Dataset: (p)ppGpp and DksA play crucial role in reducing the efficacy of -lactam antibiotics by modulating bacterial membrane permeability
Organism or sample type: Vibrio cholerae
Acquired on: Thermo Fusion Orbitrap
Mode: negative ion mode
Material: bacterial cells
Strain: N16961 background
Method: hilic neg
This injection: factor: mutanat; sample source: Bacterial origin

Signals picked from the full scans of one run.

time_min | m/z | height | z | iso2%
21.11 | 308.7675 | 7.3e3 | - | -
21.11 | 434.7553 | 7.0e3 | - | -
21.11 | 518.6807 | 5.5e3 | - | -
21.11 | 504.7219 | 5.2e3 | - | -
21.14 | 322.7441 | 3.4e4 | - | -
21.14 | 127.0011 | 3.3e4 | - | -
21.17 | 320.7469 | 2.9e4 | - | -
21.17 | 304.7781 | 1.5e4 | - | -
21.17 | 376.7133 | 8.3e3 | - | -
21.20 | 498.6305 | 5.9e3 | - | -
21.23 | 398.6740 | 1.3e4 | - | -
21.23 | 422.7188 | 9.5e3 | - | -
21.23 | 492.6566 | 7.8e3 | - | -
21.23 | 552.6132 | 7.8e3 | - | -
21.23 | 362.7367 | 6.1e3 | - | -
21.23 | 219.1755 | 5.8e3 | - | -
21.26 | 127.0011 | 3.9e4 | - | -
21.26 | 378.7110 | 9.4e3 | - | -
21.26 | 496.6512 | 9.2e3 | - | -
21.26 | 520.6778 | 7.0e3 | - | -
21.26 | 108.0214 | 6.6e3 | - | -
21.26 | 326.7392 | 6.4e3 | - | -
21.26 | 118.9181 | 5.8e3 | - | -
21.26 | 154.9472 | 5.6e3 | - | -
21.26 | 100.9645 | 5.5e3 | - | -
21.29 | 494.6538 | 1.2e4 | - | -
21.32 | 478.6795 | 9.2e3 | - | -
21.32 | 382.7000 | 7.0e3 | - | -
21.32 | 398.7314 | 5.7e3 | - | -
21.32 | 668.4778 | 5.3e3 | - | -
21.32 | 328.9007 | 5.1e3 | - | -
21.35 | 660.4629 | 7.4e3 | - | -
21.35 | 496.6333 | 7.3e3 | - | -
21.35 | 480.6771 | 6.2e3 | - | -
21.35 | 207.1391 | 5.6e3 | - | -
21.35 | 550.6189 | 5.4e3 | - | -
21.35 | 594.5448 | 5.2e3 | - | -
21.38 | 94.9249 | 4.5e4 | - | -
21.38 | 320.8043 | 8.4e3 | - | -
21.38 | 450.6459 | 5.2e3 | - | -
21.38 | 140.0237 | 5.0e3 | - | -
21.38 | 101.9807 | 4.8e3 | - | -
21.41 | 456.6325 | 1.1e4 | - | -
21.41 | 380.7026 | 9.4e3 | - | -
21.41 | 554.6102 | 7.5e3 | - | -
21.41 | 352.2131 | 6.1e3 | - | -
21.41 | 476.6835 | 6.0e3 | - | -
21.41 | 298.1565 | 5.6e3 | - | -
21.41 | 158.1266 | 5.0e3 | - | -
21.44 | 470.6093 | 1.7e4 | - | -
21.44 | 394.6794 | 1.1e4 | - | -
21.44 | 400.6716 | 4.8e3 | - | -
21.47 | 646.4962 | 5.4e3 | - | -
21.47 | 566.5893 | 5.4e3 | - | -
21.47 | 682.4717 | 4.9e3 | - | -
21.49 | 666.4811 | 5.7e3 | - | -
21.52 | 396.6767 | 2.0e4 | - | -
21.52 | 526.5757 | 5.3e3 | - | -
21.52 | 194.9059 | 4.8e3 | - | -
21.55 | 474.6040 | 7.9e3 | - | -
21.55 | 318.7257 | 6.8e3 | - | -
21.55 | 572.5817 | 5.9e3 | - | -
21.55 | 243.0063 | 5.9e3 | - | -
21.55 | 378.7052 | 5.4e3 | - | -
21.55 | 121.0391 | 5.2e3 | - | -
21.58 | 592.6310 | 5.7e3 | - | -
21.58 | 542.5449 | 5.5e3 | - | -
21.58 | 82.0296 | 4.8e3 | - | -
21.61 | 452.6432 | 6.9e3 | - | -
21.61 | 414.8504 | 6.1e3 | - | -
21.64 | 462.5969 | 1.3e4 | - | -
21.64 | 280.8876 | 8.7e3 | - | -
21.64 | 674.4394 | 7.0e3 | - | -
21.64 | 311.2958 | 5.9e3 | - | -
21.64 | 398.7313 | 5.1e3 | - | -
21.67 | 540.5222 | 5.9e3 | - | -
21.67 | 534.5891 | 5.2e3 | - | -
21.70 | 169.8770 | 8.0e3 | - | -
21.70 | 646.4968 | 5.9e3 | - | -
21.70 | 376.6843 | 5.2e3 | - | -
21.70 | 394.7368 | 4.8e3 | - | -
21.73 | 472.6066 | 1.7e4 | - | -
21.73 | 159.1025 | 6.2e3 | - | -
21.76 | 454.6348 | 1.1e4 | - | -
21.76 | 570.5838 | 7.9e3 | - | -
21.76 | 450.6169 | 6.4e3 | - | -
21.76 | 340.7729 | 6.2e3 | - | -
21.79 | 157.0518 | 5.4e3 | - | -
21.79 | 588.5253 | 4.9e3 | - | -
21.82 | 108.0215 | 8.6e3 | - | -
21.82 | 145.1121 | 4.9e3 | - | -
21.85 | 544.5420 | 1.0e4 | - | -
21.88 | 548.5367 | 7.8e3 | - | -
21.88 | 291.0275 | 5.7e3 | - | -
21.88 | 153.0304 | 5.0e3 | - | -
21.91 | 509.5786 | 5.8e3 | - | -
21.91 | 296.9189 | 5.6e3 | - | -
21.91 | 142.0508 | 5.1e3 | - | -
21.94 | 598.4810 | 6.4e3 | - | -
21.94 | 352.9452 | 5.5e3 | - | -
21.97 | 402.7497 | 4.9e3 | - | -
22.00 | 199.8050 | 5.4e4 | - | -
22.00 | 201.8020 | 1.2e4 | - | -
22.00 | 528.5683 | 8.8e3 | - | -
22.00 | 187.0976 | 4.9e3 | - | -
22.03 | 93.0092 | 5.0e3 | - | -
22.06 | 124.0014 | 5.6e3 | - | -
22.09 | 736.3920 | 5.5e3 | - | -
22.09 | 664.4556 | 5.0e3 | - | -
22.12 | 161.0454 | 4.8e3 | - | -
22.15 | 169.8770 | 6.9e3 | - | -
22.15 | 193.8155 | 5.8e3 | - | -
22.15 | 768.3371 | 5.2e3 | - | -
22.20 | 119.9468 | 3.8e4 | - | -
22.26 | 464.5873 | 5.8e3 | - | -
22.29 | 538.5262 | 1.2e4 | - | -
22.29 | 169.8769 | 7.1e3 | - | -
22.32 | 748.3427 | 5.2e3 | - | -
22.35 | 243.0063 | 5.6e3 | - | -
22.38 | 332.7730 | 4.8e3 | - | -
22.41 | 206.8790 | 5.8e3 | - | -
22.41 | 384.8835 | 5.4e3 | - | -
22.41 | 164.0208 | 5.3e3 | - | -
22.41 | 131.0712 | 5.2e3 | - | -
22.41 | 219.1754 | 4.9e3 | - | -
22.44 | 99.0450 | 4.8e3 | - | -
22.47 | 509.5786 | 5.6e3 | - | -
22.47 | 768.3378 | 4.9e3 | - | -
22.53 | 782.2847 | 6.1e3 | - | -
22.53 | 504.6829 | 4.8e3 | - | -
22.59 | 96.9696 | 5.4e4 | - | -
22.59 | 169.8770 | 6.5e3 | - | -
22.59 | 155.8655 | 4.9e3 | - | -
22.65 | 302.7462 | 5.7e3 | - | -
22.71 | 746.3457 | 5.1e3 | - | -
22.82 | 380.7030 | 5.6e3 | - | -
